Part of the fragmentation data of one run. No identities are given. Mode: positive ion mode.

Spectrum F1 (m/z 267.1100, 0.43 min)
MZ:
55.0548,86.0601,101.0598,123.0916,136.0618,149.0709,150.0551,152.0567,164.0706,167.0816,208.0605,209.0639,216.9909,223.1444,267.1083
I(rel):
0.06,0.04,0.13,0.04,0.97,0.05,0.07,0.10,0.28,0.07,1.00,0.12,0.05,0.07,0.57

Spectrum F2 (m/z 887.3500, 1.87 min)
MZ:
100.0757,110.0601,140.0710,190.1076,191.1107,218.0657,286.0912,304.1015,501.3474
I(rel):
0.43,0.13,0.05,1.00,0.04,0.30,0.07,0.05,0.04

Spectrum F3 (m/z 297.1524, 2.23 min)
MZ:
81.0700,83.0218,86.0967,160.9896,194.1153,195.1183,237.1212,238.1250,239.0366,246.0418,257.0475,275.0591,279.2099,297.1530
I(rel):
0.03,0.08,0.03,0.07,0.51,0.06,0.72,0.08,0.04,0.04,0.11,0.05,0.06,1.00

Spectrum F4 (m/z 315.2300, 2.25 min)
MZ:
81.0702,86.0966,95.0857,123.0442,132.1020,144.1021,149.0598,157.1337,159.1173,185.1286,187.0754,205.0865,233.1147,279.1012,279.2109,297.1106,297.2207,315.2309
I(rel):
0.04,0.80,0.04,0.06,0.05,0.11,0.17,1.00,0.04,0.33,0.04,0.05,0.06,0.07,0.05,0.09,0.06,0.11

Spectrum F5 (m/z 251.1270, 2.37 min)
MZ:
56.9653,81.0703,87.0442,95.0859,104.1070,107.0493,113.9639,145.1008,152.0469,165.1390,187.1119,205.1220,206.1177,215.1067,233.1165,233.1528,234.1105,251.1257
I(rel):
0.31,0.28,0.52,0.37,0.45,0.25,0.34,0.29,0.27,0.50,0.35,0.37,0.33,0.30,0.58,0.29,0.40,1.00

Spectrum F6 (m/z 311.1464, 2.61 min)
MZ:
83.0857,126.0915,127.0948,166.0862,186.1040,199.1119,229.1230,259.1328,292.1735,293.1740,311.1464
I(rel):
0.05,0.11,0.07,0.04,0.23,0.05,0.04,1.00,0.07,0.07,0.22

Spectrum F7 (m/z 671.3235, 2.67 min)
MZ:
182.0816,204.0634,347.1581,348.1611
I(rel):
0.05,0.13,1.00,0.18

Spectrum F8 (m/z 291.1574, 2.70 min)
MZ:
67.0545,81.0701,83.0856,95.0856,107.0856,119.0853,121.0649,145.1008,159.1166,166.0860,172.1337,209.1022,227.1432,237.1481,245.1538,247.1311,273.1848,291.1565
I(rel):
0.06,0.11,0.07,0.10,0.08,0.06,0.13,0.06,0.06,0.08,0.06,0.06,0.07,0.06,0.07,0.08,0.08,1.00

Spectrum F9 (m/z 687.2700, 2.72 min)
MZ:
70.0655,86.0965,180.1018,196.0961,303.1360,303.1701,343.1653,344.1688,438.2036,450.2027,451.2039,464.2188,465.2227,466.2324,467.2351,589.3022,590.3058
I(rel):
0.04,0.12,0.26,0.05,0.04,0.12,1.00,0.18,0.05,0.11,0.04,0.40,0.23,0.11,0.08,0.55,0.22

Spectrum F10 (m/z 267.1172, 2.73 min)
MZ:
107.0491,121.0646,133.0648,135.0804,147.0805,149.0960,161.0962,173.0962,189.0911,203.1060,207.1015,208.1052,208.1331,221.1170,245.0463,245.0676,249.1112,267.1195
I(rel):
0.08,0.10,0.09,0.06,0.20,0.07,0.12,0.26,0.06,0.05,0.90,0.13,0.14,0.13,0.05,0.06,0.15,1.00

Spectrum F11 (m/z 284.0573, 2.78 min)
MZ:
187.0053,225.0210,243.0312,261.0417,262.0446
I(rel):
0.07,0.07,0.11,1.00,0.13

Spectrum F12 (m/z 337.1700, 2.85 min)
MZ:
124.0757,136.0755,164.0706,165.0741,182.0812,183.0847
I(rel):
0.17,0.07,0.93,0.09,1.00,0.11

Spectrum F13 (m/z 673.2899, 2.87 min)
MZ:
285.1589,343.1653,344.1729,345.1764,469.2565,673.2901
I(rel):
0.06,0.36,1.00,0.19,0.04,0.14

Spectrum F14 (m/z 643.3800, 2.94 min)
MZ:
73.0287,86.0965,89.0599,138.0913,164.0710,166.0863,168.1015,180.1019,181.1053,182.0813,245.1645,303.1690,305.1854,306.1887
I(rel):
0.04,0.04,0.06,0.15,0.04,0.36,0.09,0.94,0.09,0.09,0.18,0.05,1.00,0.16

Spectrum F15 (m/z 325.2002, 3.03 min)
MZ:
81.0701,83.0857,93.0699,95.0857,105.0698,107.0492,107.0856,119.0854,121.0649,126.0914,147.1172,202.0837,261.1491,271.1689,289.1795,307.1527,307.1897,325.1991
I(rel):
0.29,0.22,0.18,0.24,0.19,0.26,0.21,0.21,0.23,0.30,0.17,0.27,0.19,0.18,0.39,0.21,0.30,1.00

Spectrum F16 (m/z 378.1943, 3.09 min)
MZ:
133.1012,156.0769,215.1797,216.1830,261.1846,297.1512,343.1574
I(rel):
0.08,0.06,1.00,0.19,0.04,0.18,0.06

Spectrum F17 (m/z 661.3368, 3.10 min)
MZ:
126.0913,166.0862,180.1017,217.0711,266.1024,294.0970,303.1688,333.0626,341.1474,342.1509,343.1628,344.1662,431.1826,433.1970,518.2488
I(rel):
0.04,0.06,0.08,0.19,0.07,0.07,0.04,0.05,1.00,0.20,0.21,0.04,0.04,0.11,0.04

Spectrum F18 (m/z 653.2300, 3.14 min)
MZ:
180.1018,333.0624,334.0653,343.1629,344.1659
I(rel):
0.05,0.81,0.11,1.00,0.17

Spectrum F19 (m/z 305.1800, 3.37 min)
MZ:
122.0965,126.0913,162.0914,180.1019,181.1053,182.1175,245.1649,287.1741
I(rel):
0.04,0.05,0.13,1.00,0.12,0.10,0.05,0.06

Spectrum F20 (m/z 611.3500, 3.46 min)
MZ:
126.0914,164.0709,166.0862,180.1019,181.1053,287.1388,301.1540,303.1697,304.1728,319.1650,343.1647,344.1738,361.1762,468.2497,469.2526,486.2593,593.3339,611.3438
I(rel):
0.05,0.06,0.06,0.60,0.14,0.09,0.12,1.00,0.23,0.12,0.09,0.22,0.08,0.20,0.08,0.13,0.12,0.06

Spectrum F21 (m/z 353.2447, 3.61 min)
MZ:
81.0701,93.0699,95.0856,107.0855,109.1013,121.1011,145.1013,147.1168,157.1012,159.1170,180.1018,211.1482,253.1945,271.1691,271.2050,317.2118,335.2303,353.2444
I(rel):
0.25,0.19,0.31,0.20,0.20,0.23,0.23,0.21,0.30,0.34,0.21,0.34,0.20,0.22,0.19,0.36,0.25,1.00

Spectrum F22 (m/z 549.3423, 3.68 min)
MZ:
299.1747,300.1822,301.1858,424.2590,425.2664,549.3423
I(rel):
0.39,1.00,0.17,0.07,0.11,0.28

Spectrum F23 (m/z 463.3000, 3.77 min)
MZ:
75.0266,81.0700,93.0698,95.0856,107.0855,109.1012,119.0854,121.1011,133.1011,135.1168,145.1013,147.1168,159.1170,275.1631,409.2674,427.1948,427.2766,445.2914
I(rel):
0.84,0.93,0.53,1.00,0.91,0.84,0.73,0.59,0.65,0.47,0.58,0.64,0.53,0.72,0.59,0.47,0.78,0.96

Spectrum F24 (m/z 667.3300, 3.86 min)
MZ:
148.0734,180.1019,202.0840,313.1519,329.1835,345.1423,355.2626,357.1778,363.1541,457.1946,458.1977,549.3060,667.3322
I(rel):
0.09,0.06,0.11,0.05,0.09,0.17,0.04,0.09,0.04,1.00,0.25,0.05,0.07

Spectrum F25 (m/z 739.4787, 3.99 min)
MZ:
159.0807,203.1064,267.1738,285.1480,313.1790,314.1829,331.1900,332.1935,355.2628,373.2743
I(rel):
0.07,0.13,0.12,0.08,0.40,0.10,1.00,0.22,0.08,0.04

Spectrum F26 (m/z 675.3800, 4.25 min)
MZ:
148.0733,190.0837,202.0836,255.2114,258.1098,259.1124,273.2218,274.2248,292.2349,301.2155,315.1671,316.1712,327.1657,383.1943,384.1973,492.2460,617.3312,618.3359
I(rel):
0.18,0.18,0.33,0.07,0.61,0.07,0.09,0.07,0.05,0.05,0.33,0.06,0.06,1.00,0.21,0.07,0.11,0.05

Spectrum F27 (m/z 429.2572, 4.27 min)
MZ:
95.0877,107.0878,109.1035,121.1036,133.1036,135.1193,145.1038,147.1193,157.1039,159.1196,161.1351,175.1119,335.2367,353.2477,371.2583,389.2687,411.2900,429.2599
I(rel):
0.09,0.07,0.07,0.07,0.07,0.09,0.11,0.12,0.10,0.14,0.07,0.08,0.19,0.44,0.30,1.00,0.08,0.92

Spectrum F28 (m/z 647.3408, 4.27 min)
MZ:
140.0681,148.0735,180.1019,297.1564,313.1513,315.1671,316.1705,329.1832,330.1864,341.1466,355.1629,647.3417
I(rel):
0.12,0.13,0.06,0.08,0.18,0.68,0.13,1.00,0.18,0.04,0.15,0.28

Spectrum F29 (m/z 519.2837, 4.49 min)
MZ:
108.0807,135.0439,150.0913,168.1019,169.1053,227.1067,275.1750,293.1854,294.1885
I(rel):
0.13,0.11,0.10,1.00,0.09,0.27,0.08,0.48,0.08

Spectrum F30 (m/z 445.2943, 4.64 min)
MZ:
81.0701,93.0700,95.0856,107.0855,109.1012,121.1012,123.1172,133.1012,145.1014,147.1168,149.0961,159.1168,161.1326,189.1275,255.2104,399.2893,427.3321,445.3005
I(rel):
0.48,0.30,0.51,0.43,0.60,0.38,0.27,0.26,0.30,0.28,1.00,0.31,0.30,0.47,0.29,0.34,0.29,0.85

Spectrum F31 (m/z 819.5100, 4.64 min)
MZ:
337.2521,355.2639,356.2685,373.2751,413.2661,414.2677,429.2306,430.2335,445.2024,447.2420,448.2446
I(rel):
0.06,0.12,0.07,0.06,0.25,0.06,0.33,0.08,0.07,1.00,0.23

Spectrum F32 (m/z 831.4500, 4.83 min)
MZ:
411.2508,443.1872,443.2779,444.1882,461.1985,462.2017
I(rel):
0.12,0.23,0.07,0.05,1.00,0.26

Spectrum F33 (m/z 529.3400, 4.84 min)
MZ:
140.0681,141.0719,461.1983,511.3428
I(rel):
1.00,0.07,0.05,0.05

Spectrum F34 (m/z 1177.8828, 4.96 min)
MZ:
215.1795,339.2683,357.2790,358.2822,375.2892
I(rel):
0.04,0.11,1.00,0.19,0.07

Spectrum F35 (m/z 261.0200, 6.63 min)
MZ:
121.9659,152.9845,170.9949,176.0002,194.0109,195.0142,219.9903,238.0007
I(rel):
0.06,0.16,0.20,0.43,1.00,0.08,0.04,0.38

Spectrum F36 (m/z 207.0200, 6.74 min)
MZ:
59.0496,73.0651,115.9641,133.9746,149.0709,156.9910,165.1137,165.9910,166.0979,184.0013
I(rel):
0.06,0.29,1.00,0.32,0.04,0.06,0.11,0.11,0.04,0.16

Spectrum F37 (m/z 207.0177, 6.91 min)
MZ:
59.0496,73.0651,115.9641,133.9746,149.0708,156.9908,165.1136,165.9910,166.0974,184.0018
I(rel):
0.06,0.35,1.00,0.31,0.07,0.06,0.14,0.11,0.07,0.15

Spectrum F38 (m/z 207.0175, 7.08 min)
MZ:
59.0497,73.0651,115.9641,116.9723,121.9658,124.0870,133.9747,149.0597,149.0710,150.0663,165.1134,165.9908,166.0975,184.0009
I(rel):
0.07,0.51,1.00,0.06,0.09,0.09,0.30,0.11,0.12,0.07,0.20,0.12,0.14,0.15

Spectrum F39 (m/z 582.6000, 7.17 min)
MZ:
281.2942,282.2780,282.3049,283.2814,299.3045,300.3101,402.8329,537.5322,538.5387
I(rel):
0.37,1.00,0.05,0.20,0.35,0.05,0.04,0.27,0.06

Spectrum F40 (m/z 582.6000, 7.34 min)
MZ:
216.8768,281.2941,282.2781,283.2826,299.3044,515.6133,537.5356
I(rel):
0.04,0.38,1.00,0.17,0.30,0.05,0.21

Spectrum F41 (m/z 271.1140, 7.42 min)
MZ:
53.0010,62.0085,62.9820,64.0258,64.9779,74.1029,90.9765,102.9247,135.0028,162.9979,184.9800,195.9533,206.9441,210.8780,225.1105,271.1150
I(rel):
0.02,0.02,0.02,0.02,0.04,0.02,0.03,0.02,0.27,0.17,0.03,0.02,0.02,0.02,0.03,1.00

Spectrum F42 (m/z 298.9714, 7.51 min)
MZ:
87.0442,89.0598,90.9767,133.0860,162.9979,184.8889,230.9854
I(rel):
0.04,0.11,0.36,0.06,1.00,0.04,0.08

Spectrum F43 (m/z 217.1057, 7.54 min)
MZ:
62.9823,63.9181,74.9853,80.9481,84.9606,90.9769,107.9669,136.0865,144.1347,148.9770,163.9707,175.0977,192.9542,193.0036,194.0178,194.9517,195.0016,217.1048
I(rel):
0.05,0.04,0.05,0.75,0.04,0.23,0.33,0.04,0.05,0.05,0.04,0.07,0.13,0.41,0.28,0.19,0.30,1.00

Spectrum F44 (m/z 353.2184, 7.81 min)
MZ:
83.0605,84.9598,124.0870,148.0869,220.9058,230.1400,231.1434,248.9003,266.9110
I(rel):
0.05,0.04,0.19,0.14,0.04,1.00,0.12,0.16,0.07

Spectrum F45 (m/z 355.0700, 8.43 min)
MZ:
73.0472,90.9768,91.0574,92.9324,161.0963,176.1198,177.0908,199.8541,248.8039,249.1851,285.0099,308.9000,313.8475,331.8597,355.0695
I(rel):
0.14,0.24,1.00,0.05,0.26,0.08,0.10,0.06,0.07,0.55,0.48,0.25,0.14,0.10,0.29

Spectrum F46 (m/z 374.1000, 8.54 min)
MZ:
73.0471,75.0441,90.9768,91.0575,92.0567,93.0544,270.9755,285.0099,286.0109,287.0065,288.0060,357.0679,358.0671
I(rel):
0.39,0.04,0.05,1.00,0.08,0.21,0.08,0.07,0.05,0.36,0.05,0.28,0.05

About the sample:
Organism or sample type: Rattus norvegicus
Mass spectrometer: Q Exactive
Sample: material: feces
Study: ONR RatStudy
Accession: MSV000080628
